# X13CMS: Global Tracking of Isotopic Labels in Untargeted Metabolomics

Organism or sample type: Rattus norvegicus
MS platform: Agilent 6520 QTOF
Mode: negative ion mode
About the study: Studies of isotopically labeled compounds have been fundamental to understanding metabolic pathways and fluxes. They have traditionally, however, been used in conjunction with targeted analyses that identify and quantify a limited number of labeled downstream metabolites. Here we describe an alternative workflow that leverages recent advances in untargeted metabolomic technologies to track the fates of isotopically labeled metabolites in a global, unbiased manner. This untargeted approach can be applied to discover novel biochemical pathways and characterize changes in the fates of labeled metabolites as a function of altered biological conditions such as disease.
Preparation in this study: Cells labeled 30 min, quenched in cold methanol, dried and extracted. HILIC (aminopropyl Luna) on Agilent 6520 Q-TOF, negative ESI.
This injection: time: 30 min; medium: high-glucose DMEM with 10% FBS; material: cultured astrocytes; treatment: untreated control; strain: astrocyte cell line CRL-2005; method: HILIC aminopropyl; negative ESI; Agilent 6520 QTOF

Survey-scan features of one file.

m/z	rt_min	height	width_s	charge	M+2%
821.999	15.40	3.8e3	134	-	-
1266.493	15.40	2.9e3	6	-	-
858.039	15.40	2.5e3	7	-	-
1196.511	15.40	2.5e3	6	-	-
1089.485	15.40	2.3e3	7	-	-
1212.481	15.40	2.2e3	8	-	-
1026.019	15.41	3.0e3	36	-	-
1178.006	15.43	3.2e3	9	-	-
1375.983	15.43	3.1e3	8	-	-
1292.999	15.43	2.8e3	17	-	-
1118.008	15.43	2.6e3	6	-	-
1008.986	15.43	2.4e3	6	-	-
1279.012	15.43	2.4e3	5	-	-
882.032	15.43	2.2e3	6	-	-
1239.008	15.43	2.2e3	6	-	-
739.996	15.45	3.7e3	170	-	-
1486.981	15.45	2.3e3	8	-	-
1241.973	15.46	2.8e3	19	-	-
773.487	15.46	2.5e3	18	-	-
1453.541	15.46	2.4e3	8	-	-
1421.988	15.46	2.4e3	10	-	-
797.520	15.48	5.0e3	19	-	-
1483.000	15.48	2.7e3	15	-	-
1172.472	15.48	2.5e3	13	-	-
1347.482	15.48	2.4e3	15	-	-
1500.997	15.48	2.2e3	10	-	-
1405.979	15.49	2.6e3	22	-	-
940.023	15.49	2.5e3	8	-	-
1246.002	15.49	2.5e3	13	-	-
1090.989	15.51	2.7e3	28	-	-
1564.011	15.51	2.2e3	7	-	-
986.001	15.52	3.6e3	136	-	-
1495.014	15.52	3.1e3	65	-	-
1257.987	15.52	2.5e3	16	-	-
1281.677	15.52	2.4e3	6	-	-
828.035	15.52	2.2e3	7	-	-
636.038	15.55	3.0e3	24	-	-
1375.001	15.55	2.4e3	18	-	-
1494.537	15.55	2.3e3	11	-	-
1104.021	15.57	2.5e3	8	-	-
1328.344	15.57	2.5e3	19	-	-
586.980	15.59	3.8e3	51	-	-
1239.006	15.59	2.8e3	13	-	-
1406.988	15.59	2.5e3	14	-	-
921.025	15.60	5.7e3	85	-	-
1178.017	15.60	3.7e3	86	-	-
703.003	15.60	3.4e3	125	-	-
744.505	15.60	3.1e3	50	-	-
1242.979	15.60	2.5e3	22	-	-
809.514	15.60	2.5e3	21	-	-
843.976	15.60	2.4e3	11	-	-
1008.484	15.60	2.2e3	9	-	-
1582.004	15.60	2.2e3	8	-	-
932.016	15.62	6.0e3	94	-	-
1494.021	15.62	3.4e3	81	-	-
827.516	15.62	3.4e3	19	-	-
1055.518	15.62	3.2e3	72	-	-
850.515	15.62	3.1e3	47	-	-
1448.992	15.62	2.4e3	24	-	-
1539.002	15.62	2.3e3	7	-	-
1208.529	15.62	2.3e3	6	-	-
1527.005	15.62	2.3e3	10	1	-
1155.013	15.63	6.3e3	108	-	-
1014.018	15.63	5.6e3	88	-	-
1003.523	15.63	3.0e3	19	-	-
1226.687	15.63	2.4e3	17	-	-
1388.493	15.63	2.3e3	14	-	-
1125.534	15.65	7.7e3	78	-	-
1003.028	15.65	6.1e3	90	-	-
973.015	15.65	5.5e3	95	-	-
1441.998	15.65	3.8e3	100	-	-
1049.490	15.65	2.5e3	15	-	-
212.067	15.65	2.5e3	19	-	-
1236.015	15.66	7.6e3	101	-	-
1238.011	15.66	3.6e3	107	-	-
932.517	15.66	3.5e3	73	-	-
1331.016	15.66	3.4e3	77	-	-
1457.003	15.66	3.0e3	63	-	-
1412.535	15.66	2.9e3	47	-	-
1348.462	15.66	2.6e3	8	-	-
869.032	15.66	2.6e3	4	-	-
1487.984	15.66	2.4e3	17	-	-
1289.532	15.68	4.3e3	71	-	-
1281.981	15.68	3.6e3	152	-	-
1523.003	15.68	3.3e3	84	-	-
1482.011	15.68	3.2e3	75	-	-
1400.517	15.68	3.0e3	67	2	-
663.055	15.68	2.5e3	29	-	-
1262.022	15.68	2.2e3	6	-	-
1166.029	15.70	9.7e3	81	-	-
1248.027	15.70	7.5e3	83	-	-
1371.029	15.70	6.3e3	86	-	-
1137.013	15.70	5.0e3	95	-	-
1454.017	15.70	3.2e3	79	-	-
891.516	15.70	3.1e3	60	-	-
1355.672	15.70	2.7e3	24	-	-
1197.023	15.70	2.6e3	8	-	-
1329.012	15.70	2.5e3	8	-	-
1031.516	15.71	8.7e3	103	-	-
850.015	15.71	5.8e3	95	-	-
1383.006	15.71	3.7e3	78	-	-
1465.002	15.71	3.3e3	79	-	-
1302.009	15.71	3.1e3	68	-	-
1220.013	15.71	3.0e3	63	-	-
1402.008	15.71	2.9e3	75	-	-
1446.004	15.71	2.8e3	50	-	-
1383.345	15.71	2.4e3	13	-	-
1355.010	15.71	2.4e3	25	-	-
1103.516	15.71	2.4e3	11	-	-
920.533	15.73	9.7e3	82	-	-
1084.534	15.73	8.7e3	75	-	-
838.527	15.73	6.2e3	91	-	-
225.024	15.73	5.9e3	203	-	-
809.010	15.73	5.1e3	99	-	-
1096.018	15.73	4.8e3	92	-	-
856.506	15.73	3.9e3	25	-	-
1359.517	15.73	3.3e3	38	1	-
1209.034	15.73	2.4e3	13	-	-
1449.999	15.73	2.4e3	6	-	-
1421.999	15.73	2.3e3	8	-	-
949.514	15.74	8.8e3	102	-	-
1073.014	15.74	7.9e3	111	-	-
826.510	15.74	6.3e3	123	-	-
130.085	15.74	4.2e3	68	-	-
903.998	15.74	3.9e3	147	-	-
1330.533	15.74	3.8e3	74	-	-
1260.012	15.74	3.4e3	82	-	-
1470.991	15.74	3.0e3	87	-	-
1246.345	15.74	2.5e3	9	-	-
1320.629	15.74	2.5e3	8	-	-
1289.033	15.76	9.6e3	83	1	-
1372.025	15.76	3.8e3	70	-	-
1410.348	15.76	2.9e3	15	-	-
1008.985	15.76	2.5e3	12	-	-
130.054	15.76	2.3e3	8	-	-
1318.013	15.77	5.9e3	89	-	-
891.014	15.77	5.9e3	84	-	-
1055.015	15.77	5.2e3	89	-	-
1301.007	15.77	4.3e3	87	-	-
1044.532	15.77	3.6e3	33	-	-
1320.009	15.77	3.3e3	96	-	-
1199.021	15.77	3.2e3	45	-	-
1281.682	15.77	2.8e3	23	-	-
1265.655	15.77	2.7e3	35	3	-
1445.013	15.77	2.5e3	19	-	-
1254.685	15.77	2.5e3	8	-	-
1553.000	15.77	2.4e3	6	-	-
1277.007	15.79	6.5e3	113	-	-
950.524	15.79	5.7e3	108	-	-
1230.992	15.79	4.6e3	134	-	-
786.023	15.79	4.3e3	84	-	-
1441.001	15.79	3.8e3	109	-	-
962.525	15.79	3.6e3	82	2	-
1441.517	15.79	2.7e3	9	-	-
1324.986	15.79	2.5e3	13	-	-
1219.350	15.79	2.5e3	8	-	-
1159.968	15.79	2.4e3	10	-	-
1195.519	15.80	5.8e3	93	-	-
1044.525	15.80	3.5e3	80	-	-
1156.020	15.80	3.2e3	81	-	-
1520.006	15.80	2.5e3	23	-	-
1437.006	15.80	2.4e3	27	-	-
1329.009	15.80	2.3e3	8	-	-
1154.017	15.82	9.4e3	97	-	-
1126.035	15.82	8.0e3	89	1	-
1166.534	15.82	6.2e3	81	-	-
1535.023	15.82	3.8e3	65	-	-
992.029	15.82	3.7e3	94	-	-
1014.518	15.82	3.3e3	70	-	-
1227.014	15.82	3.3e3	85	-	-
1293.004	15.82	2.9e3	67	-	-
1246.007	15.82	2.9e3	35	-	-
1501.008	15.82	2.6e3	27	-	-
1249.527	15.82	2.6e3	21	-	-
1137.513	15.82	2.6e3	25	-	-
1492.005	15.82	2.5e3	27	-	-
1629.012	15.82	2.4e3	11	-	-
879.530	15.84	9.5e3	89	-	-
1113.517	15.84	7.0e3	99	-	-
1208.030	15.84	6.2e3	90	-	-
1453.023	15.84	4.5e3	94	-	-
1412.023	15.84	4.2e3	67	1	-
1359.997	15.84	4.1e3	129	-	-
1021.518	15.84	2.5e3	12	-	-
1281.356	15.84	2.3e3	9	-	-
1085.026	15.85	5.7e3	92	-	-
1143.506	15.85	4.3e3	128	-	-
1196.525	15.85	4.1e3	81	-	-
973.518	15.85	3.4e3	69	-	-
1126.524	15.85	3.1e3	38	-	-
1473.011	15.85	3.0e3	33	-	-
1104.028	15.85	2.9e3	32	-	-
1273.673	15.85	2.8e3	48	-	-
1342.008	15.85	2.6e3	55	-	-
964.035	15.85	2.6e3	30	-	-
1410.004	15.85	2.6e3	52	-	-
909.012	15.87	8.3e3	130	-	-
1167.020	15.87	4.8e3	105	-	-
718.038	15.87	3.3e3	116	-	-
1403.006	15.87	3.0e3	57	-	-
